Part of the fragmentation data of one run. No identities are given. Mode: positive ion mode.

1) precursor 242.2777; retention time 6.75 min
77.0363 7; 95.0460 12; 98.9846 2; 105.0311 69; 106.0358 7; 116.9938 2; 150.9789 3; 160.9871 15; 161.9908 2; 163.0722 4; 178.9962 34; 180.0008 5; 197.0078 63; 198.0094 7; 215.0172 100; 216.0201 10; 217.0209 3; 233.0271 3; 239.0318 2; 242.2784 7

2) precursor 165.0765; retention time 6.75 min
77.0363 24; 95.0465 31; 96.0498 3; 105.0321 100; 106.0347 12

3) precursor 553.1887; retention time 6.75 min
105.0317 4; 106.0476 2; 149.0539 1; 163.0706 6; 164.0725 1; 215.0156 1; 227.1234 1; 233.0696 1; 242.2749 1; 290.2073 1; 293.2010 1; 301.0995 1; 333.0855 20; 334.0899 3; 354.1257 1; 361.1159 1; 362.1158 3; 365.1207 1; 381.0949 1; 399.1009 2; 431.1543 17; 432.1593 6; 433.1614 1; 473.3298 1; 474.3267 1; 487.1533 1; 488.1481 1; 503.1254 2; 504.1225 1; 521.1324 1; 550.3191 1; 550.3599 1; 550.8172 1; 551.3254 2; 551.6334 1; 553.1882 100

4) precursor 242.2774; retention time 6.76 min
71.0805 2; 77.0382 3; 95.0463 8; 98.9833 4; 105.0307 73; 106.0342 10; 112.9893 2; 116.9978 4; 160.9867 14; 163.0705 5; 165.9900 2; 178.9962 35; 180.0012 3; 197.0068 70; 198.0108 9; 215.0172 100; 216.0194 12; 217.0137 2; 219.0144 2; 233.0276 8; 239.0264 6; 242.2802 6

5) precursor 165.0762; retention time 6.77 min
77.0361 20; 95.0463 28; 96.0498 3; 105.0321 100; 106.0359 11

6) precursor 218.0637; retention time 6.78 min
77.0363 19; 95.0460 15; 105.0310 92; 106.0315 4; 116.9979 6; 160.9867 17; 168.9902 4; 178.9582 3; 178.9970 48; 197.0071 66; 198.0109 7; 203.0526 4; 207.0505 3; 215.0170 100; 216.0194 10

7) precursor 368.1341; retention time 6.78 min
105.0304 12; 163.0716 4; 243.0932 6; 244.0961 6; 365.1252 25; 366.1289 100

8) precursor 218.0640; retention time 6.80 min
77.0361 15; 95.0453 15; 105.0310 96; 106.0363 5; 116.9959 9; 150.9823 12; 160.9871 18; 163.0707 10; 167.0364 5; 168.9878 5; 178.9969 41; 184.0007 4; 193.0321 6; 197.0065 76; 198.0099 7; 199.0584 5; 215.0169 100; 216.0211 9

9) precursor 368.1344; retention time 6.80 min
105.0305 9; 163.0712 4; 215.0158 2; 243.0918 5; 244.0960 6; 365.1256 25; 366.1293 100; 368.1338 2

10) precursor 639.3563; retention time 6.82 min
89.0572 6; 121.0607 4; 133.0826 10; 144.0733 6; 147.0750 2; 163.0711 2; 166.0861 5; 177.1065 8; 188.0972 3; 221.1319 2; 247.1983 7; 291.2237 5; 337.1954 11; 338.1989 10; 343.2121 5; 355.2054 4; 356.2101 4; 363.1664 3; 365.1254 5; 407.1919 6; 451.2156 6; 452.2176 2; 495.2420 5; 637.3493 20; 637.6850 19; 639.3570 100

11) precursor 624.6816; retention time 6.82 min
89.0566 6; 121.0606 3; 133.0818 8; 144.0729 5; 166.0860 4; 177.1065 6; 247.1984 6; 291.2228 3; 363.1679 2; 393.9572 2; 407.1916 5; 451.2153 5; 477.9752 4; 495.2414 4; 539.9877 11; 557.9965 4; 622.0085 100; 622.3731 3; 622.6758 19; 622.8725 2; 623.0112 34; 624.6806 79

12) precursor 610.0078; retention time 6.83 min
89.0566 6; 121.0597 3; 133.0819 8; 144.0726 4; 165.0864 2; 166.0855 4; 177.1077 6; 188.0969 2; 221.1327 3; 247.1988 4; 267.1486 3; 291.2236 3; 363.1675 2; 365.1248 2; 407.1916 5; 451.2161 6; 452.2195 2; 495.2411 5; 606.4040 3; 607.4078 2; 607.9995 23; 608.3339 21; 610.0051 100

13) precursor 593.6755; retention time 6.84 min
89.0568 69; 121.0608 38; 133.0817 100; 144.0735 41; 165.0864 20; 166.0857 38; 177.1073 69; 180.0963 39; 188.0975 22; 247.1978 65; 291.2232 37; 301.1459 88; 363.1658 24; 407.1911 60; 451.2153 65; 495.2387 43; 539.2666 20; 591.3871 47

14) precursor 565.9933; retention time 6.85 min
89.0589 8; 121.0643 4; 133.0845 9; 144.0760 4; 147.0784 2; 165.0898 3; 166.0895 3; 177.1114 6; 247.2039 5; 291.2306 3; 363.1745 3; 407.2003 6; 451.2247 8; 495.2521 5; 562.4829 2; 563.3982 3; 563.4914 3; 563.9874 41; 564.3220 37; 565.9927 100

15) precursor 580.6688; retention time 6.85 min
89.0593 7; 121.0630 3; 133.0851 10; 144.0762 4; 166.0896 4; 177.1111 7; 247.2036 6; 291.2283 2; 363.1736 2; 407.2004 6; 451.2251 6; 495.2523 5; 578.3602 5; 578.6628 33; 578.8583 3; 578.9979 30; 580.6683 100

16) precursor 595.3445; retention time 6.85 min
89.0587 6; 121.0635 3; 133.0851 10; 144.0761 5; 147.0786 2; 166.0893 4; 177.1115 7; 188.1023 2; 221.1360 2; 247.2050 6; 291.2288 3; 301.1523 3; 363.1742 2; 407.2003 6; 451.2259 6; 495.2537 4; 539.2760 2; 593.3382 28; 593.6727 25; 595.3446 100

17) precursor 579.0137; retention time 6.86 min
89.0586 58; 121.0638 35; 133.0847 100; 144.0759 35; 147.0791 23; 166.0892 32; 177.1103 66; 188.1017 20; 247.2041 52; 291.2284 33; 363.1736 27; 407.2000 57; 451.2250 57; 495.2522 40; 539.2790 17; 577.3292 23; 577.3610 22

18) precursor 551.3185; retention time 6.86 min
85.1009 3; 89.0586 8; 121.0630 5; 133.0847 11; 144.0761 5; 147.0803 2; 166.0896 3; 177.1114 7; 247.2037 7; 251.0778 2; 277.0929 3; 291.2290 4; 363.1739 3; 407.2004 8; 451.2262 8; 495.2551 5; 539.2769 3; 549.3120 57; 549.6462 49; 551.3179 100

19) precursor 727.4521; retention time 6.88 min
89.0617 2; 121.0678 1; 133.0891 5; 144.0807 2; 147.0838 1; 165.0959 1; 166.0948 2; 177.1165 3; 188.1084 2; 210.1225 1; 221.1436 1; 232.1367 1; 247.2114 4; 248.2142 1; 291.2384 3; 292.2432 1; 363.1859 1; 407.2128 2; 451.2398 2; 452.2434 1; 495.2677 2; 539.2941 1; 600.6829 1; 724.4428 5; 724.9468 4; 725.4514 2; 725.9518 1; 727.4519 100

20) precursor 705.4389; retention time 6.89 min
89.0619 2; 121.0675 1; 133.0891 5; 144.0806 2; 147.0845 1; 165.0950 1; 166.0952 2; 177.1167 2; 188.1081 1; 210.1228 1; 221.1438 1; 247.2112 3; 248.2163 1; 291.2395 2; 292.2410 1; 337.2129 1; 363.1866 1; 365.1442 3; 366.1460 1; 407.2136 2; 451.2401 2; 495.2666 1; 539.2950 1; 702.4286 5; 702.9315 4; 703.4352 2; 703.9343 1; 705.4384 100

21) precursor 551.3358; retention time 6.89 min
85.1026 3; 89.0617 9; 121.0680 5; 133.0892 13; 144.0809 5; 147.0849 3; 165.0942 3; 166.0944 3; 177.1168 8; 247.2133 6; 251.0865 3; 277.1032 2; 291.2400 3; 363.1875 3; 407.2149 7; 451.2394 8; 495.2657 6; 548.3339 3; 549.3297 61; 549.6637 54; 551.3359 100

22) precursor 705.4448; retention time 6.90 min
85.1036 1; 89.0625 2; 121.0686 1; 133.0905 4; 144.0823 2; 147.0853 1; 165.0963 1; 166.0964 2; 177.1181 2; 188.1098 1; 210.1257 1; 221.1460 1; 247.2140 3; 248.2171 1; 291.2411 2; 292.2452 1; 363.1899 1; 365.1487 2; 407.2181 2; 451.2440 2; 452.2488 1; 495.2725 1; 702.4354 5; 702.9388 4; 703.4417 2; 705.4450 100

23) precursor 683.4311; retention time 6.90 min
85.1042 1; 89.0624 2; 121.0686 1; 133.0904 4; 144.0822 2; 147.0846 1; 165.0977 1; 166.0958 2; 177.1185 2; 188.1099 1; 210.1257 1; 221.1468 1; 247.2138 3; 248.2170 1; 291.2419 2; 292.2448 1; 363.1900 1; 365.1479 1; 407.2171 2; 451.2447 2; 495.2719 1; 539.2992 1; 680.4218 6; 680.9245 5; 681.4268 2; 681.9293 1; 683.4310 100

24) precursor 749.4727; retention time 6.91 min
85.1036 1; 89.0626 3; 121.0684 1; 133.0905 5; 144.0822 3; 147.0853 1; 149.1013 1; 149.1380 1; 165.0961 1; 166.0963 3; 177.1187 3; 188.1100 1; 195.1459 1; 210.1239 1; 221.1473 1; 232.1399 1; 247.2141 3; 248.2173 1; 291.2421 3; 292.2438 1; 323.2839 1; 341.2946 1; 359.3065 7; 360.3095 1; 363.1908 1; 407.2168 2; 408.2197 1; 451.2446 2; 452.2481 1; 495.2724 2; 539.3001 1; 746.4624 5; 746.9682 4; 747.4738 2; 747.9709 1; 749.4728 100

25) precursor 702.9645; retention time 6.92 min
85.1040 9; 87.0458 9; 89.0626 47; 121.0683 22; 124.0843 10; 133.0902 100; 144.0821 38; 147.0856 18; 149.1005 9; 165.0970 19; 166.0962 34; 177.1184 55; 188.1098 22; 210.1244 14; 221.1460 18; 232.1401 8; 247.2140 69; 248.2165 13; 291.2421 56; 292.2457 10; 363.1901 10; 365.1488 12; 407.2172 33; 408.2217 8; 451.2450 35; 452.2475 9; 495.2715 22; 539.2991 9; 701.4148 9

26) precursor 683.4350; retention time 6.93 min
85.1047 1; 89.0625 2; 121.0692 1; 133.0910 4; 144.0831 2; 147.0857 1; 165.0971 1; 166.0969 1; 177.1194 2; 188.1106 1; 210.1255 1; 221.1465 1; 247.2148 3; 248.2188 1; 291.2431 2; 292.2476 1; 363.1919 1; 407.2195 2; 451.2469 2; 452.2517 1; 495.2742 1; 539.3021 1; 680.4250 6; 680.9279 4; 681.4325 2; 681.9315 1; 683.4345 100

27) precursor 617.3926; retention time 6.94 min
85.1047 1; 89.0631 2; 121.0693 1; 133.0909 4; 144.0829 2; 147.0860 1; 165.0976 1; 166.0970 1; 177.1193 2; 188.1109 1; 221.1471 1; 247.2148 3; 248.2183 1; 291.2430 2; 321.2505 1; 363.1912 1; 407.2180 2; 451.2475 2; 495.2755 1; 539.3016 1; 540.0262 1; 614.3828 8; 614.8860 5; 615.3876 3; 615.8857 1; 617.3928 100

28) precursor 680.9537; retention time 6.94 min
87.0472 10; 89.0631 58; 121.0697 28; 133.0908 100; 144.0827 46; 147.0866 20; 149.1019 11; 165.0977 22; 166.0967 43; 177.1185 61; 188.1109 22; 210.1259 14; 221.1472 21; 247.2153 78; 248.2186 18; 291.2426 59; 292.2470 14; 337.1165 17; 363.1905 16; 365.1495 43; 407.2202 40; 451.2476 45; 452.2502 12; 495.2741 27; 539.3026 11; 677.4685 37; 678.4734 27

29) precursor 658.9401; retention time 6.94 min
85.1045 11; 87.0472 10; 89.0629 56; 121.0693 33; 133.0908 100; 144.0826 47; 147.0860 19; 149.1012 10; 165.0972 19; 166.0970 38; 177.1191 56; 188.1111 20; 210.1268 12; 221.1473 19; 247.2153 85; 248.2179 16; 291.2436 56; 292.2464 13; 363.1925 14; 407.2198 37; 433.2769 13; 451.2483 43; 451.2856 20; 452.2494 10; 495.2738 30; 496.2786 10; 539.3027 11; 618.3640 10; 657.3916 13

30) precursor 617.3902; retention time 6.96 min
89.0623 2; 121.0693 1; 133.0905 3; 144.0823 1; 147.0855 1; 165.0968 1; 166.0963 1; 177.1183 2; 188.1101 1; 221.1461 1; 247.2143 3; 248.2181 1; 291.2415 1; 319.2356 1; 363.1896 1; 407.2183 2; 451.2443 2; 495.2724 1; 540.0237 1; 614.3815 7; 614.8835 5; 615.3851 2; 615.8859 1; 617.3907 100

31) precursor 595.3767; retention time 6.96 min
89.0626 2; 121.0685 1; 133.0904 3; 144.0818 1; 147.0859 1; 165.0962 1; 166.0966 1; 177.1187 2; 188.1102 1; 221.1472 1; 247.2149 3; 291.2415 1; 407.2172 1; 451.2455 2; 495.2743 1; 592.3679 8; 592.8696 5; 593.3696 3; 593.8752 1; 595.3767 100

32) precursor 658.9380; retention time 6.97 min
85.1040 11; 89.0627 61; 121.0685 32; 133.0903 100; 144.0822 46; 147.0856 20; 149.1009 11; 165.0972 19; 166.0968 29; 175.1033 11; 177.1184 57; 188.1098 23; 210.1246 12; 221.1468 19; 247.2140 76; 248.2172 14; 291.2414 56; 292.2450 11; 363.1910 14; 365.1487 23; 407.2178 39; 451.2454 34; 452.2502 11; 495.2738 30; 496.2762 10; 539.3015 12; 657.3892 13

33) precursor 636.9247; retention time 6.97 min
89.0625 66; 121.0689 32; 133.0907 100; 144.0827 50; 147.0856 23; 149.1019 16; 165.0967 20; 166.0962 44; 177.1180 61; 188.1101 20; 221.1462 22; 247.2144 86; 248.2177 17; 291.2424 51; 337.1146 18; 353.2130 14; 363.1894 15; 371.2219 15; 407.2174 43; 451.2445 41; 495.2728 30; 633.4388 71; 634.4412 43

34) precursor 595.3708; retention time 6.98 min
89.0616 2; 121.0679 1; 133.0893 3; 144.0812 1; 147.0840 1; 165.0955 1; 166.0952 1; 177.1168 2; 247.2122 2; 248.2145 1; 291.2396 1; 363.1853 1; 407.2137 2; 451.2405 2; 495.2684 1; 592.3625 7; 592.8642 5; 593.3647 3; 593.8685 1; 595.3710 100

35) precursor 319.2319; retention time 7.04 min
105.0353 5; 149.0650 4; 150.0680 5; 207.0580 3; 233.0753 5; 245.0776 6; 251.0864 4; 277.1018 4; 317.2138 8; 319.2329 100

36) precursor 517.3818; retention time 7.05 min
133.0894 1; 431.2565 1; 449.2671 2; 514.3053 1; 515.3254 1; 515.3708 1; 517.3817 100

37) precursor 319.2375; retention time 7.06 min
150.0673 6; 165.0221 5; 221.0840 4; 303.1979 7; 317.2190 9; 319.2379 100

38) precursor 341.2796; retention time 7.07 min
95.0892 1; 105.0374 20; 105.0748 1; 106.0409 1; 135.1207 1; 148.0600 1; 159.1218 1; 163.0825 27; 164.0836 3; 207.0645 1; 215.0277 1; 249.1266 1; 264.2785 3; 277.1090 1; 303.1971 2; 318.2148 1; 335.1993 1; 339.1281 1; 339.2315 3; 341.2794 100

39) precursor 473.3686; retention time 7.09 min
89.0639 1; 133.0925 1; 165.0993 1; 449.2830 1; 470.2710 1; 471.3230 1; 471.3632 1; 473.3696 100

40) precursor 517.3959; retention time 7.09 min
89.0639 1; 133.0933 1; 144.0850 1; 177.0010 1; 177.1213 1; 251.0434 1; 449.2810 1; 515.3438 2; 515.3853 2; 517.3979 100

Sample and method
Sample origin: Homo sapiens
Mass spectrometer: impact
Sample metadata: method: C18 reverse phase, positive ESI, Bruker Maxis Impact; extract: methanol-water (1:1); material: feces; clinical group: healthy
Project: SEED Grants - - Fecal
